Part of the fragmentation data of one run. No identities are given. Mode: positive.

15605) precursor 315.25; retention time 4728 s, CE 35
x <- c(183.08, 183.97, 201.09, 280.18, 298.19)
rel <- c(20, 21, 15, 166, 999)

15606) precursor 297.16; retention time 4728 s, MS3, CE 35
x <- c(191.09, 243.10, 261.25, 279.19)
rel <- c(12, 12, 52, 999)

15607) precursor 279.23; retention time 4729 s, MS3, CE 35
x <- c(123.06, 131.26, 137.18, 146.96, 151.23, 159.24, 163.13, 173.05, 177.20, 179.13, 181.23, 191.08, 195.15, 209.25, 223.12, 237.24, 243.21, 261.25)
rel <- c(116, 50, 123, 92, 79, 64, 145, 109, 110, 126, 47, 99, 117, 159, 55, 143, 418, 999)

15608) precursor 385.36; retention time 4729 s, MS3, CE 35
x <- c(118.86, 130.98, 135.04, 143.04, 147.14, 148.95, 159.07, 161.15, 173.06, 183.06, 185.22, 187.14, 199.26, 201.32, 237.25, 241.22, 249.25, 251.33)
rel <- c(182, 754, 301, 183, 215, 179, 999, 369, 348, 591, 276, 212, 234, 349, 198, 244, 251, 333)

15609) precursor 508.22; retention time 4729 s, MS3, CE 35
x <- c(157.17, 189.05, 203.50, 209.17, 215.06, 227.16, 229.09, 241.97, 251.30, 261.14, 293.09, 311.29, 354.51, 421.37, 448.32, 465.25, 490.36)
rel <- c(496, 244, 289, 118, 296, 96, 538, 174, 512, 435, 174, 849, 76, 999, 599, 248, 338)

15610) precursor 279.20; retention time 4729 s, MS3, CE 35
x <- c(123.08, 137.07, 146.95, 151.05, 161.15, 163.10, 166.97, 169.11, 173.16, 179.07, 187.21, 191.08, 195.08, 205.14, 209.19, 223.04, 243.16, 261.16)
rel <- c(57, 60, 47, 67, 47, 74, 42, 42, 58, 44, 66, 64, 58, 41, 82, 71, 272, 999)

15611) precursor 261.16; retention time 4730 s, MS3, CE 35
x <- c(136.96, 145.09, 163.14, 173.38, 175.25, 233.06, 243.20)
rel <- c(82, 251, 134, 181, 79, 314, 999)

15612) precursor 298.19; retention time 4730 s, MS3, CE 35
x <- c(224.23, 244.30, 262.24, 280.27)
rel <- c(14, 33, 86, 999)

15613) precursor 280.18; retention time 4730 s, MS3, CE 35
x <- c(113.12, 124.24, 130.75, 135.93, 137.02, 147.15, 148.27, 151.16, 159.39, 167.24, 181.88, 188.33, 196.14, 210.16, 234.32, 238.24, 244.23, 262.52)
rel <- c(180, 259, 395, 198, 456, 327, 314, 420, 149, 202, 221, 230, 264, 335, 593, 299, 864, 999)

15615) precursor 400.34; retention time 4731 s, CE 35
x <- c(150.99, 239.16, 257.41, 341.22)
rel <- c(15, 312, 15, 999)

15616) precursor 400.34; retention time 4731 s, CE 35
x <- c(122.93, 144.04, 222.19, 239.03, 240.16, 257.15, 258.40, 341.28, 342.34)
rel <- c(14, 31, 17, 224, 270, 12, 35, 681, 999)

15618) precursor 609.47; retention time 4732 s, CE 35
x <- c(219.41, 277.17, 278.31, 279.12, 284.43, 297.29, 310.16, 312.96, 313.74, 353.12, 357.46, 401.74, 468.49, 473.64, 491.42, 509.14, 590.53, 591.34)
rel <- c(165, 163, 87, 95, 154, 179, 113, 229, 105, 83, 103, 191, 110, 130, 259, 999, 160, 831)

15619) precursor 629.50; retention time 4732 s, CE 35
x <- c(207.18, 224.03, 255.41, 278.98, 297.55, 315.18, 322.40, 335.54, 354.73, 498.03, 567.51, 576.44, 583.32, 585.84, 602.13, 611.37, 612.51)
rel <- c(223, 109, 170, 419, 410, 496, 277, 176, 999, 95, 469, 262, 525, 130, 273, 240, 262)

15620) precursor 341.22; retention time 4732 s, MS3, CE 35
x <- c(108.99, 123.27, 137.01, 220.78, 239.16, 257.30)
rel <- c(52, 18, 23, 48, 999, 61)

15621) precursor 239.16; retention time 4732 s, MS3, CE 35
x <- c(108.58, 124.90, 220.61)
rel <- c(328, 999, 408)

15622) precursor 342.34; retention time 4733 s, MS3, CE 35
x <- c(109.91, 123.12, 126.20, 137.85, 139.02, 222.16, 238.89, 240.07, 258.21, 271.25, 323.62)
rel <- c(60, 43, 12, 38, 27, 67, 323, 999, 241, 48, 42)

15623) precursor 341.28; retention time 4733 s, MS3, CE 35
x <- c(120.76, 137.02, 139.43, 151.26, 239.19, 257.57)
rel <- c(84, 55, 40, 107, 999, 30)

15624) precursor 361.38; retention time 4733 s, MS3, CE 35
x <- c(117.03, 119.02, 120.98, 130.99, 133.09, 145.15, 157.10, 163.15, 171.02, 173.16, 175.19, 185.09, 187.08, 189.08, 203.19, 269.23, 271.27, 287.40)
rel <- c(70, 90, 101, 92, 113, 66, 147, 67, 144, 105, 102, 160, 126, 165, 519, 999, 63, 214)

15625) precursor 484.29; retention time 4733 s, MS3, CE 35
x <- c(159.10, 164.92, 179.67, 187.07, 189.24, 203.13, 209.30, 229.99, 269.25, 287.40, 330.20, 385.12, 405.35, 441.33, 466.19, 475.19, 476.46)
rel <- c(140, 106, 67, 151, 62, 268, 70, 453, 88, 674, 78, 245, 311, 999, 50, 273, 44)

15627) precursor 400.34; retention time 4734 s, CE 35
x <- c(123.03, 239.11, 341.33)
rel <- c(13, 420, 999)

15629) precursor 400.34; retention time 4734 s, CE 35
x <- c(137.14, 143.96, 239.07, 240.13, 257.27, 258.32, 322.67, 341.28, 342.27)
rel <- c(12, 13, 371, 145, 32, 16, 13, 999, 651)

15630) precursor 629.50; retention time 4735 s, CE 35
x <- c(243.47, 279.25, 314.98, 317.39, 369.15, 467.03, 489.75, 498.20, 499.60, 526.52, 530.73, 543.94, 570.43, 594.00, 611.41, 612.45)
rel <- c(95, 181, 999, 86, 270, 513, 59, 77, 80, 49, 89, 50, 38, 170, 443, 383)

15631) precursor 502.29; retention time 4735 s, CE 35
x <- c(361.28, 362.36, 484.45, 485.33)
rel <- c(394, 999, 48, 98)

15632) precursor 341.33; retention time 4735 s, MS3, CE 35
x <- c(165.40, 199.80, 221.30, 239.04, 257.21)
rel <- c(46, 13, 65, 999, 14)

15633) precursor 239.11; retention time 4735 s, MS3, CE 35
x <- c(136.95, 165.06)
rel <- c(999, 969)

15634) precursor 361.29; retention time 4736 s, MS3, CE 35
x <- c(116.98, 118.95, 121.06, 131.02, 147.16, 157.14, 159.06, 161.17, 171.16, 173.07, 185.13, 199.10, 201.13, 203.09, 227.20, 241.24, 269.34, 287.34)
rel <- c(91, 100, 75, 86, 81, 102, 83, 140, 152, 91, 108, 108, 109, 532, 140, 110, 999, 129)

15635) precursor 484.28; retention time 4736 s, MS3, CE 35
x <- c(172.96, 177.12, 185.16, 187.20, 208.59, 269.13, 287.27, 303.41, 320.26, 330.43, 371.46, 386.55, 403.94, 423.33, 441.31, 441.93, 463.84, 466.32)
rel <- c(68, 93, 44, 53, 63, 158, 271, 52, 100, 42, 31, 51, 49, 95, 999, 27, 66, 222)

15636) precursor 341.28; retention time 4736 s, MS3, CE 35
x <- c(149.23, 239.01, 257.21, 297.55, 322.75)
rel <- c(191, 999, 129, 83, 200)

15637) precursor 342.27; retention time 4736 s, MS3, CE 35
x <- c(109.09, 151.95, 222.22, 239.04, 240.07)
rel <- c(25, 60, 33, 999, 763)

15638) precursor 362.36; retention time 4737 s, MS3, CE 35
x <- c(119.19, 132.08, 160.20, 162.12, 170.84, 175.35, 185.21, 186.63, 202.96, 204.20, 228.25, 244.51, 259.81, 269.13, 270.32, 272.41, 288.36, 296.25)
rel <- c(108, 160, 114, 283, 218, 187, 106, 339, 341, 801, 146, 130, 101, 617, 999, 311, 141, 96)

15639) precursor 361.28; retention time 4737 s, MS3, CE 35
x <- c(104.98, 119.25, 129.07, 130.88, 146.96, 156.94, 171.12, 173.20, 177.24, 199.16, 203.29, 207.31, 213.22, 225.17, 227.32, 258.89, 269.33, 287.15)
rel <- c(184, 112, 272, 202, 155, 123, 82, 88, 158, 330, 872, 132, 70, 102, 248, 247, 999, 87)

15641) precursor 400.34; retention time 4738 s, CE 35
x <- c(139.11, 140.68, 144.19, 151.27, 221.20, 239.12, 257.27, 341.33)
rel <- c(11, 11, 29, 14, 10, 295, 33, 999)

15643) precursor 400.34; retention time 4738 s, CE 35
x <- c(101.19, 144.25, 151.00, 221.01, 222.12, 239.14, 240.18, 323.89, 341.32, 342.25, 383.46)
rel <- c(12, 21, 12, 13, 27, 313, 218, 24, 999, 973, 14)

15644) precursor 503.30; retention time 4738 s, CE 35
x <- c(269.18, 270.21, 361.33, 362.41, 484.41, 485.35)
rel <- c(14, 16, 198, 999, 24, 85)

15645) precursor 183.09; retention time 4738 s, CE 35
x <- c(68.88, 110.98, 128.97, 146.93, 164.89)
rel <- c(12, 15, 92, 496, 999)

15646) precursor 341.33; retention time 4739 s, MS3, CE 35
x <- c(136.24, 137.13, 221.22, 239.10, 322.58)
rel <- c(20, 25, 46, 999, 23)

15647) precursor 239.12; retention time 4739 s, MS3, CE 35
x <- c(95.03, 136.94, 150.41)
rel <- c(344, 527, 999)

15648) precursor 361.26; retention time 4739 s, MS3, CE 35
x <- c(117.07, 118.99, 129.03, 131.06, 133.01, 157.05, 161.03, 171.12, 172.89, 175.09, 185.03, 187.07, 199.18, 201.16, 203.12, 241.14, 269.22, 287.31)
rel <- c(86, 114, 83, 95, 103, 160, 146, 178, 72, 77, 139, 71, 83, 142, 655, 149, 999, 122)

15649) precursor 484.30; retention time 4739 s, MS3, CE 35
x <- c(171.18, 185.02, 257.37, 268.91, 269.56, 287.20, 292.37, 301.03, 305.50, 441.29)
rel <- c(111, 147, 138, 999, 715, 617, 256, 542, 296, 671)

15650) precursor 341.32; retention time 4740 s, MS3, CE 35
x <- c(137.00, 221.26, 239.11, 322.95)
rel <- c(12, 16, 999, 46)

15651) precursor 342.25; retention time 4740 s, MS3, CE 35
x <- c(110.98, 125.20, 152.13, 221.15, 239.35, 240.10, 290.95)
rel <- c(43, 64, 22, 14, 347, 999, 40)

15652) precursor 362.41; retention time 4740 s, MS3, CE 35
x <- c(128.95, 131.07, 143.03, 157.16, 158.13, 171.11, 172.16, 174.11, 186.14, 200.99, 202.32, 203.22, 204.15, 242.18, 269.15, 270.33, 272.33, 288.37)
rel <- c(77, 64, 75, 125, 92, 80, 92, 106, 98, 70, 67, 155, 281, 61, 133, 999, 104, 144)

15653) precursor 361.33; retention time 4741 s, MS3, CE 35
x <- c(116.98, 129.00, 130.90, 143.04, 147.06, 171.10, 175.09, 191.36, 196.85, 199.16, 201.17, 203.21, 213.28, 241.30, 259.35, 269.29, 271.01, 287.31)
rel <- c(102, 89, 136, 144, 160, 206, 145, 94, 102, 177, 235, 603, 228, 127, 109, 999, 92, 129)

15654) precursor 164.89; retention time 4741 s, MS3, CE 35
x <- c(86.84, 111.09, 129.05, 146.91)
rel <- c(30, 26, 237, 999)

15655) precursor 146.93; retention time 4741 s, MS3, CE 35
x <- c(68.81, 70.75, 81.03, 82.81, 87.09, 111.04, 116.99, 128.86)
rel <- c(999, 24, 59, 77, 12, 76, 24, 211)

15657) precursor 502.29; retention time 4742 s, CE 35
x <- c(270.31, 288.20, 361.33, 362.31, 484.49, 485.38)
rel <- c(26, 11, 289, 999, 17, 71)

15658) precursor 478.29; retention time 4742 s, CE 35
x <- c(337.29, 460.29)
rel <- c(999, 61)

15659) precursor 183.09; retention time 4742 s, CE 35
x <- c(110.94, 128.98, 146.86, 164.99)
rel <- c(12, 109, 494, 999)

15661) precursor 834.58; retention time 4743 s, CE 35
x <- c(280.30, 464.94, 674.55, 676.44, 683.80, 693.29, 716.43, 736.31, 737.62, 775.54, 778.51, 780.58, 798.56, 816.60)
rel <- c(18, 15, 50, 996, 48, 97, 593, 45, 29, 42, 31, 239, 745, 999)

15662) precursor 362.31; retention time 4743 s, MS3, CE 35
x <- c(118.86, 128.95, 145.16, 146.04, 159.25, 161.06, 171.01, 172.14, 175.23, 185.15, 186.13, 200.01, 201.19, 203.05, 204.18, 269.67, 270.37, 288.34)
rel <- c(132, 83, 101, 74, 133, 83, 120, 144, 123, 94, 72, 115, 70, 176, 290, 387, 999, 136)

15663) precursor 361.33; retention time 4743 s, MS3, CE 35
x <- c(127.91, 129.08, 131.06, 157.05, 171.06, 173.51, 175.10, 187.33, 189.22, 201.19, 203.08, 227.34, 241.41, 251.77, 264.90, 269.30, 288.42, 344.23)
rel <- c(127, 212, 545, 372, 263, 168, 608, 340, 526, 328, 946, 220, 318, 694, 252, 999, 328, 112)

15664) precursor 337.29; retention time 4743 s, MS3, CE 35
x <- c(106.92, 109.02, 121.07, 123.01, 125.10, 133.12, 135.20, 136.96, 147.09, 149.04, 161.10, 163.13, 165.08, 175.15, 177.16, 189.07, 245.18, 263.30)
rel <- c(186, 485, 183, 538, 201, 693, 326, 271, 532, 304, 426, 546, 229, 722, 486, 475, 605, 999)

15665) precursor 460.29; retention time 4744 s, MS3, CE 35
x <- c(154.96, 263.27, 289.27, 306.16, 417.20, 442.40)
rel <- c(57, 999, 124, 133, 873, 269)

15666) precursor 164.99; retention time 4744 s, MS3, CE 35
x <- c(68.81, 81.06, 128.89, 146.83)
rel <- c(21, 24, 314, 999)

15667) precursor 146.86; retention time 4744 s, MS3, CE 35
x <- c(60.96, 68.92, 98.92, 110.98, 118.70, 127.84, 129.03)
rel <- c(47, 999, 19, 79, 35, 24, 321)

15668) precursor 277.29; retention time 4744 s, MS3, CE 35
x <- c(95.06, 111.04, 120.96, 147.04, 149.11, 151.08, 161.21, 165.06, 167.04, 175.09, 199.00, 202.90, 217.17, 220.95, 231.22, 241.35, 249.23, 259.22)
rel <- c(103, 109, 76, 106, 166, 86, 87, 99, 191, 102, 65, 86, 82, 155, 176, 289, 95, 999)

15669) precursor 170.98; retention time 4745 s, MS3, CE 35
x <- c(107.16, 124.89, 134.95, 138.54, 143.07, 153.12)
rel <- c(196, 802, 520, 161, 164, 999)

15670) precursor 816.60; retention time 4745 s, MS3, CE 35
x <- c(216.11, 716.61, 740.99, 780.60, 797.63, 798.57, 799.20)
rel <- c(32, 58, 46, 164, 177, 999, 15)

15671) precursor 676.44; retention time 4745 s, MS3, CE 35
x <- c(394.20, 501.54, 540.03)
rel <- c(900, 999, 724)

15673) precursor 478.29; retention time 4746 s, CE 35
x <- c(337.28, 460.20)
rel <- c(999, 50)

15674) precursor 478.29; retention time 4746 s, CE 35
x <- c(337.28, 338.32, 460.35, 461.30)
rel <- c(268, 999, 13, 65)

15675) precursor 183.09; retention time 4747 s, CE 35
x <- c(110.77, 128.95, 146.89, 164.92)
rel <- c(14, 100, 508, 999)

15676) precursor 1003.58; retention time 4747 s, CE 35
x <- c(361.33, 502.30, 550.55, 749.80, 753.62, 843.48, 953.79, 958.79)
rel <- c(83, 999, 78, 242, 269, 117, 31, 78)

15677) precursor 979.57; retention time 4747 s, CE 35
x <- c(337.13, 361.45, 478.02, 502.06, 649.42, 915.20, 918.62, 935.78)
rel <- c(71, 238, 709, 999, 37, 124, 66, 115)

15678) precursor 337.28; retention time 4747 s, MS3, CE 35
x <- c(109.08, 121.09, 122.84, 133.12, 135.10, 137.05, 147.10, 149.12, 161.11, 163.07, 175.15, 179.05, 189.06, 203.25, 207.26, 245.24, 263.29, 319.27)
rel <- c(200, 219, 103, 160, 341, 164, 311, 233, 375, 239, 292, 149, 152, 210, 101, 381, 999, 156)

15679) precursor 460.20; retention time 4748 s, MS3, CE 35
x <- c(161.32, 200.46, 245.26, 263.29, 278.96, 306.45, 324.71, 328.92, 362.46, 416.42, 417.49)
rel <- c(430, 864, 292, 999, 154, 535, 165, 314, 183, 284, 819)

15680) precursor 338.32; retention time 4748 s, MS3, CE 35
x <- c(108.92, 111.98, 135.00, 136.11, 147.24, 149.18, 152.10, 159.95, 160.92, 162.15, 175.08, 176.15, 190.22, 198.70, 246.33, 264.18, 302.19, 320.40)
rel <- c(301, 178, 292, 239, 122, 135, 310, 161, 136, 248, 387, 131, 268, 126, 999, 791, 124, 245)

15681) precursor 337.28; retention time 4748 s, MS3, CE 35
x <- c(105.00, 109.04, 111.19, 119.02, 121.18, 133.18, 139.10, 140.90, 146.89, 148.96, 161.02, 162.94, 165.25, 173.07, 181.01, 245.24, 263.06, 293.36)
rel <- c(75, 328, 274, 403, 319, 229, 325, 183, 225, 145, 126, 646, 561, 173, 91, 999, 89, 260)

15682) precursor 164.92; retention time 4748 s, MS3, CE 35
x <- c(129.00, 131.07, 146.94, 150.51)
rel <- c(260, 12, 999, 11)

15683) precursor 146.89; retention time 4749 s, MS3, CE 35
x <- c(68.88, 81.37, 84.74, 101.04, 102.94, 111.09, 128.92)
rel <- c(999, 46, 111, 30, 45, 49, 433)

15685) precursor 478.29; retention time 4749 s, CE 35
x <- c(337.38, 460.33)
rel <- c(999, 72)

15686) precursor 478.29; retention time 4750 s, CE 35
x <- c(337.27, 338.31, 460.25, 461.32)
rel <- c(280, 999, 17, 62)

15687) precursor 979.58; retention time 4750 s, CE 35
x <- c(337.29, 361.46, 455.59, 477.93, 502.14, 737.02, 903.84, 960.77)
rel <- c(320, 125, 184, 325, 999, 60, 103, 166)

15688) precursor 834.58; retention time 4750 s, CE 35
x <- c(313.48, 343.05, 533.69, 676.63, 693.65, 703.53, 716.54, 773.63, 775.50, 780.53, 797.39, 798.49, 815.43, 816.53)
rel <- c(26, 33, 61, 999, 96, 12, 684, 36, 97, 202, 47, 777, 68, 959)

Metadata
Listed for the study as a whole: food metagenome, blank sample
MS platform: LTQ-FT (Thermo Fisher Scientific)
Run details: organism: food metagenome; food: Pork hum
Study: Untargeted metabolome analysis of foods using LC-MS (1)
